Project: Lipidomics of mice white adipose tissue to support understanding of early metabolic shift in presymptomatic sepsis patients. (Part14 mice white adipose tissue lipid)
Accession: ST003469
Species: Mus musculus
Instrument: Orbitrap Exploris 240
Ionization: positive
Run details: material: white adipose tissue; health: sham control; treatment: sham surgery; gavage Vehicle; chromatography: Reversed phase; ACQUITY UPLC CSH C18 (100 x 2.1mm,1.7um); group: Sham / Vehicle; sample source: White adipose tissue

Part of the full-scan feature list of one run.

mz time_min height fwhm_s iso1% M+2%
595.137 1.60 2.7e5 4 58 50
510.355 1.62 3.1e5 4 26 -
333.300 1.62 2.2e5 14 - -
438.298 1.63 2.7e5 4 - -
441.321 1.69 4.2e5 5 31 -
504.389 1.69 3.9e5 4 29 -
381.300 1.69 3.0e5 4 23 -
476.358 1.69 2.9e5 3 35 -
481.314 1.69 2.8e5 4 32 -
532.421 1.70 5.0e5 4 30 -
354.337 1.72 3.1e5 4 19 -
523.097 1.73 1.1e6 6 44 29
505.087 1.73 1.0e6 5 46 34
540.124 1.73 8.2e5 4 51 37
429.089 1.73 2.7e5 9 31 28
568.155 1.74 4.9e5 4 52 32
434.282 1.75 2.7e5 4 - -
462.313 1.76 5.5e5 4 37 -
309.326 1.76 2.4e5 4 20 -
389.224 1.76 2.2e5 4 28 -
464.410 1.81 1.9e6 3 32 5
556.154 1.83 2.3e5 6 40 20
521.118 1.84 5.3e5 5 42 25
373.081 1.84 2.2e5 4 28 -
358.368 1.85 1.5e6 4 23 3
300.290 1.85 6.8e5 4 17 -
584.187 1.86 2.9e5 5 51 29
630.172 1.87 4.1e5 5 56 41
540.124 1.89 1.0e6 4 42 31
505.087 1.89 8.4e5 5 42 33
428.374 1.89 7.7e5 4 24 -
219.174 1.89 4.0e5 4 15 -
582.171 1.89 2.5e5 4 45 -
392.201 1.89 2.4e5 4 22 -
568.155 1.90 6.4e5 4 50 35
628.499 1.92 2.7e5 5 34 -
546.353 1.93 2.5e5 5 25 -
427.303 1.94 6.8e5 4 26 -
387.311 1.94 6.4e5 4 27 -
450.379 1.95 3.7e5 4 27 -
454.389 1.96 2.5e5 3 - -
354.337 1.97 3.3e5 3 - -
568.155 1.98 6.7e5 3 - -
326.305 1.98 5.6e5 3 - -
523.097 1.99 1.8e6 4 49 -
225.061 2.02 2.7e6 4 - -
285.009 2.02 2.6e6 4 - -
207.033 2.02 1.7e6 4 - -
536.166 2.02 1.3e6 5 - -
429.089 2.02 1.3e6 5 - -
598.188 2.02 1.1e6 6 - -
227.450 2.03 1.5e6 5 - -
268.978 2.03 1.4e6 5 - -
267.000 2.03 1.2e6 5 - -
250.038 2.03 1.2e6 7 - -
341.054 2.03 1.1e6 6 - -
226.042 2.03 9.6e5 6 - -
415.128 2.03 8.2e5 5 - -
503.107 2.04 2.2e6 4 51 -
229.001 2.04 8.8e5 5 - -
283.030 2.04 7.3e5 4 - -
610.239 2.05 1.2e6 4 - -
581.188 2.05 1.1e6 5 - -
580.192 2.05 7.5e5 6 - -
482.325 2.06 8.9e5 2 - -
518.369 2.07 2.5e6 4 40 -
574.431 2.07 1.5e6 4 - -
546.400 2.08 1.1e6 3 - -
523.324 2.08 7.4e5 3 - -
496.421 2.09 3.9e5 3 - -
321.242 2.10 7.9e5 4 - -
615.143 2.10 7.6e5 6 - -
525.095 2.10 3.8e5 3 - -
270.316 2.10 3.2e5 4 - -
614.143 2.11 1.0e6 6 - -
597.116 2.11 7.5e5 5 55 46
523.097 2.11 7.3e5 4 - -
540.123 2.11 6.6e5 4 - -
616.142 2.11 5.4e5 5 47 -
524.097 2.11 4.4e5 3 - -
480.157 2.11 3.6e5 6 41 -
422.399 2.11 2.7e5 3 - -
214.918 2.11 2.5e5 4 - -
452.394 2.12 3.6e5 5 47 -
568.157 2.12 3.0e5 3 51 -
670.511 2.12 2.5e5 3 25 -
714.605 2.16 2.0e6 2 45 -
742.637 2.16 1.6e6 3 46 -
219.174 2.16 6.2e5 4 22 -
728.624 2.16 4.4e5 3 - -
727.598 2.16 3.4e5 3 - -
690.140 2.16 3.3e5 4 49 35
704.585 2.18 5.5e5 6 41 -
651.537 2.18 3.1e5 6 43 -
736.454 2.18 2.9e5 5 - -
515.161 2.18 2.6e5 7 - -
714.473 2.19 2.3e6 5 43 13
683.544 2.19 1.6e6 3 - -
680.535 2.19 1.3e6 3 110 -
684.528 2.19 1.1e6 3 93 -
712.514 2.19 8.4e5 4 - -
729.536 2.19 7.7e5 3 48 32
798.425 2.19 6.1e5 5 48 -
399.259 2.19 5.4e5 5 - -
432.227 2.19 5.1e5 3 - -
1036.775 2.19 4.5e5 3 - -
769.472 2.19 4.4e5 4 54 -
425.222 2.19 4.4e5 7 27 -
813.501 2.19 4.2e5 3 43 -
748.488 2.19 3.9e5 3 85 -
350.256 2.19 3.8e5 3 - -
688.524 2.19 2.9e5 3 63 -
891.103 2.19 2.6e5 3 73 -
834.402 2.19 2.6e5 3 - -
913.631 2.19 2.6e5 3 92 -
400.262 2.19 2.6e5 4 - -
408.368 2.19 2.2e5 7 - -
313.274 2.20 2.5e6 5 21 -
735.485 2.20 2.0e6 3 41 31
331.284 2.20 1.8e6 5 22 -
762.504 2.20 1.7e6 3 47 -
1037.772 2.20 1.5e6 3 66 20
685.521 2.20 1.4e6 4 31 7
706.507 2.20 8.2e5 6 - -
797.475 2.20 7.8e5 5 49 21
369.240 2.20 5.7e5 3 27 95
729.486 2.20 4.8e5 4 46 13
669.548 2.20 3.4e5 6 47 -
401.247 2.20 2.7e5 8 - -
431.208 2.20 2.3e5 5 - -
953.734 2.20 2.3e5 4 65 -
447.100 2.21 1.0e6 5 43 27
712.589 2.21 2.8e5 6 - -
499.189 2.22 3.4e5 7 - -
538.387 2.22 3.2e5 5 - -
690.533 2.23 3.0e6 7 - -
533.280 2.23 7.7e5 4 38 -
483.226 2.23 6.8e5 7 27 -
709.541 2.23 3.2e5 7 48 -
638.420 2.23 3.0e5 5 42 -
236.168 2.23 2.6e5 9 - -
597.116 2.24 6.3e5 4 62 44
582.458 2.24 3.2e5 5 31 -
579.427 2.24 2.6e5 3 - -
727.599 2.24 2.5e5 3 - -
331.248 2.24 2.2e5 9 - -
228.196 2.25 2.3e6 4 18 -
408.308 2.25 1.6e6 4 30 -
714.605 2.25 1.3e6 3 41 -
448.185 2.25 1.1e6 4 46 23
742.637 2.25 1.1e6 4 42 -
476.217 2.25 8.5e5 4 37 -
505.087 2.25 7.2e5 5 50 28
226.180 2.25 5.4e5 3 - -
250.178 2.25 5.2e5 5 - -
424.283 2.25 5.0e5 3 - -
375.095 2.25 4.7e5 4 - -
211.169 2.25 3.9e5 4 - -
209.154 2.25 3.4e5 3 - -
227.212 2.25 3.3e5 4 - -
431.159 2.25 3.3e5 4 - -
244.191 2.25 2.9e5 3 - -
221.175 2.25 2.8e5 3 - -
713.608 2.25 2.6e5 3 - -
741.640 2.25 2.5e5 5 - -
266.173 2.25 2.4e5 3 - -
728.621 2.25 2.3e5 4 51 -
210.185 2.25 2.2e5 3 - -
431.384 2.27 1.9e6 4 25 -
459.416 2.27 1.5e6 4 28 -
445.400 2.27 9.0e5 4 33 -
778.673 2.27 4.4e5 3 64 -
484.417 2.27 2.8e5 5 - -
690.141 2.28 2.2e6 4 63 43
718.172 2.29 5.4e5 3 66 61
732.188 2.29 2.3e5 3 64 -
540.124 2.30 2.6e6 5 44 31
523.097 2.30 2.0e6 6 44 32
568.155 2.30 9.4e5 5 49 31
538.431 2.30 3.4e5 4 - -
561.053 2.30 2.8e5 4 39 -
874.483 2.35 3.0e5 3 61 -
424.415 2.36 6.2e5 4 32 -
494.405 2.36 3.0e5 4 28 -
519.139 2.37 2.3e6 5 50 33
463.131 2.37 8.0e5 8 - -
480.157 2.37 5.5e5 5 38 26
547.083 2.37 3.8e5 3 35 -
704.191 2.38 1.0e6 4 60 51
691.530 2.38 6.4e5 3 46 -
707.505 2.38 5.4e5 3 39 -
713.512 2.38 4.7e5 2 55 -
538.387 2.38 4.6e5 8 33 -
699.535 2.38 4.3e5 4 41 -
500.395 2.38 4.1e5 6 29 -
521.324 2.38 2.5e5 5 - -
466.425 2.40 2.5e6 4 31 6
943.715 2.40 1.9e6 5 51 19
560.369 2.40 6.3e5 3 36 -
505.350 2.40 6.3e5 5 34 -
959.688 2.40 5.2e5 5 84 -
942.718 2.40 4.3e5 5 - -
394.217 2.41 2.2e6 6 24 4
210.110 2.41 1.3e6 5 12 -
984.609 2.41 1.3e6 5 74 28
764.426 2.41 1.2e6 5 44 16
232.928 2.41 1.2e6 4 - -
371.240 2.41 1.2e6 5 18 -
451.185 2.41 1.2e6 4 32 -
750.374 2.41 1.1e6 4 68 22
337.167 2.41 1.1e6 6 19 42
758.409 2.41 1.1e6 4 51 15
353.266 2.41 7.1e5 4 18 -
415.237 2.41 6.4e5 4 19 -
599.435 2.41 6.4e5 3 38 -
493.232 2.41 6.3e5 4 38 -
1218.844 2.41 6.0e5 4 78 30
405.155 2.41 6.0e5 5 19 35
433.175 2.41 5.8e5 4 26 -
335.167 2.41 5.8e5 5 19 -
1046.580 2.41 5.6e5 4 91 33
693.425 2.41 5.2e5 4 46 -
998.661 2.41 4.8e5 4 62 -
236.168 2.41 4.5e5 7 - -
1000.583 2.41 4.4e5 5 92 45
978.592 2.41 4.2e5 3 60 34
464.130 2.41 4.2e5 7 - -
927.659 2.41 4.1e5 4 64 -
703.355 2.41 4.0e5 4 45 -
490.178 2.41 4.0e5 4 - -
216.951 2.41 3.9e5 3 - -
579.106 2.41 3.9e5 7 48 -
403.155 2.41 3.9e5 5 - -
325.211 2.41 3.8e5 3 - -
517.140 2.41 3.5e5 7 27 -
598.117 2.41 3.3e5 5 - -
767.348 2.41 3.3e5 5 43 42
989.635 2.41 3.3e5 4 56 -
334.159 2.41 3.2e5 6 - -
1280.815 2.41 3.2e5 4 117 52
766.348 2.41 3.2e5 5 - -
649.472 2.41 3.0e5 4 31 -
258.998 2.41 3.0e5 4 - -
653.435 2.41 2.9e5 4 37 -
1234.817 2.41 2.9e5 5 85 50
371.163 2.41 2.8e5 3 - -
509.209 2.41 2.8e5 3 - -
357.147 2.41 2.8e5 4 - -
365.200 2.41 2.8e5 3 - -
521.162 2.41 2.7e5 4 - -
453.173 2.41 2.7e5 4 - -
707.352 2.41 2.6e5 3 - -
331.248 2.41 2.5e5 7 - -
780.397 2.41 2.5e5 4 54 -
273.917 2.41 2.5e5 3 - -
248.901 2.41 2.5e5 3 - -
916.621 2.41 2.5e5 5 - -
599.115 2.41 2.4e5 6 - -
651.433 2.41 2.4e5 3 68 -
274.274 2.41 2.4e5 15 - -
343.131 2.41 2.3e5 4 - -
621.418 2.41 2.3e5 3 - -
722.379 2.41 2.2e5 4 - -
683.387 2.42 3.1e6 4 41 24
214.918 2.42 2.6e6 4 - -
319.194 2.42 2.0e6 4 18 -
465.125 2.42 1.9e6 4 22 53
699.360 2.42 1.4e6 4 39 63
667.410 2.42 1.3e6 4 49 28
387.182 2.42 1.1e6 5 22 -
255.944 2.42 1.1e6 4 - -
917.621 2.42 7.8e5 4 44 31
467.162 2.42 6.7e5 4 21 -
530.191 2.42 5.8e5 5 36 -
524.175 2.42 5.8e5 4 34 -
755.398 2.42 5.4e5 4 51 -
597.116 2.42 5.2e5 6 - -
467.205 2.42 5.0e5 4 - -
687.412 2.42 4.9e5 3 41 39
300.145 2.42 4.8e5 14 - -
992.645 2.42 4.7e5 4 67 -
469.120 2.42 4.1e5 4 37 -
645.503 2.42 4.0e5 4 43 -
341.185 2.42 3.9e5 3 - -
239.967 2.42 3.8e5 4 - -
687.377 2.42 3.8e5 4 53 -
360.221 2.42 3.4e5 4 - -
663.514 2.42 3.3e5 4 44 -
654.332 2.42 3.2e5 5 - -
744.357 2.42 3.2e5 3 36 -
274.975 2.42 3.2e5 4 - -
826.397 2.42 3.1e5 4 62 -
717.332 2.42 3.1e5 4 47 101
1060.632 2.42 3.0e5 4 62 -
455.169 2.42 3.0e5 6 - -
933.595 2.42 2.8e5 4 50 54
337.205 2.42 2.7e5 4 - -
813.345 2.42 2.7e5 5 42 -
271.917 2.42 2.7e5 4 - -
474.201 2.42 2.5e5 4 - -
473.119 2.42 2.5e5 4 - -
423.242 2.42 2.2e5 5 - -
705.380 2.42 2.2e5 5 - -
969.731 2.43 7.6e5 4 59 25
379.282 2.43 7.4e5 3 20 -
717.546 2.43 4.3e5 5 41 -
682.387 2.43 3.5e5 5 - -
441.253 2.43 3.1e5 4 - -
733.519 2.43 2.6e5 5 52 -
985.704 2.43 2.5e5 4 - -
266.173 2.44 6.9e5 3 - -
655.104 2.44 2.4e5 4 52 -
739.527 2.44 2.3e5 3 49 68
447.099 2.45 3.2e6 4 36 23
408.308 2.45 2.1e6 4 26 -
424.282 2.45 2.1e6 3 26 -
537.149 2.45 1.6e6 5 - -
250.178 2.45 1.3e6 4 - -
538.150 2.45 9.4e5 4 - -
221.175 2.45 8.3e5 4 - -
539.148 2.45 6.1e5 4 36 -
299.062 2.45 5.8e5 7 20 19
362.303 2.45 4.5e5 3 34 -
357.049 2.45 3.4e5 4 31 -
237.149 2.45 2.7e5 3 - -
718.173 2.45 2.5e5 5 62 -
228.196 2.46 2.0e6 4 15 -
244.191 2.46 7.5e5 3 17 -
226.180 2.46 4.7e5 4 - -
211.169 2.46 4.5e5 4 - -
209.154 2.46 2.7e5 3 - -
793.628 2.46 2.4e5 3 - -
526.410 2.47 1.9e6 8 35 9
531.366 2.47 1.8e6 7 32 5
431.384 2.47 1.4e6 4 25 4
459.416 2.47 1.1e6 4 30 -
484.436 2.47 1.0e6 4 35 -
582.207 2.47 9.9e5 4 46 32
547.339 2.47 7.3e5 6 31 10
445.400 2.47 6.6e5 3 32 -
678.471 2.47 4.2e5 11 39 -
491.373 2.47 2.8e5 7 34 -
326.305 2.47 2.4e5 3 - -
568.458 2.49 3.9e5 7 34 -
554.442 2.50 9.4e5 6 36 -
704.191 2.53 4.9e5 6 61 52
582.473 2.53 4.3e5 7 39 -
614.143 2.57 6.6e5 5 52 41
597.116 2.57 4.8e5 5 61 40
447.099 2.62 2.1e6 5 36 23
469.081 2.62 1.9e6 4 40 26
547.402 2.62 1.8e6 4 33 6
429.089 2.62 1.4e6 5 34 23
464.126 2.62 1.0e6 5 47 27
474.313 2.62 7.6e5 4 32 -
485.055 2.62 6.1e5 4 38 41
519.371 2.62 3.9e5 5 38 -
340.394 2.66 3.1e5 5 28 -
519.139 2.67 6.7e5 5 55 33
410.399 2.68 2.0e6 4 28 4
704.190 2.68 3.0e5 6 68 56
690.140 2.70 4.2e5 4 62 46
328.321 2.72 5.1e5 4 24 -
454.426 2.75 2.9e5 5 31 -
530.376 2.76 4.9e5 4 36 8
457.287 2.76 2.4e5 4 30 -
425.305 2.77 3.8e5 4 30 -
498.394 2.77 3.8e5 5 40 -
583.208 2.82 2.5e5 6 - -
519.139 2.83 5.6e5 5 49 37
415.342 2.84 4.3e5 4 26 -
455.334 2.84 4.2e5 5 28 -
614.142 2.87 2.4e5 3 - -
227.452 2.93 1.4e6 2 - -
227.022 2.94 2.7e6 4 - -
268.978 2.94 1.9e6 5 - -
375.096 2.94 1.8e6 7 - -
248.059 2.94 1.7e6 5 - -
297.083 2.95 3.1e6 5 - -
630.261 2.95 3.0e6 5 - -
285.010 2.95 2.1e6 4 - -
577.125 2.95 2.0e6 4 - -
227.449 2.95 1.8e6 3 - -
281.052 2.95 1.7e6 5 - -
359.028 2.95 1.5e6 4 - -
655.205 2.96 2.2e6 5 - -
672.205 2.96 1.6e6 6 - -
207.033 2.97 2.1e6 5 - -
764.159 3.00 5.7e5 5 - -
519.139 3.00 5.0e5 5 - -
224.128 3.01 8.0e5 10 - -
468.357 3.01 5.6e5 3 - -
765.161 3.03 5.6e5 3 59 -
312.362 3.04 1.1e6 5 - -
742.636 3.04 8.3e5 2 - -
579.105 3.04 5.8e5 4 - -
597.116 3.04 4.1e5 5 46 -
580.106 3.04 3.9e5 3 - -
681.496 3.04 2.7e5 3 - -
424.363 3.04 2.4e5 38 - -
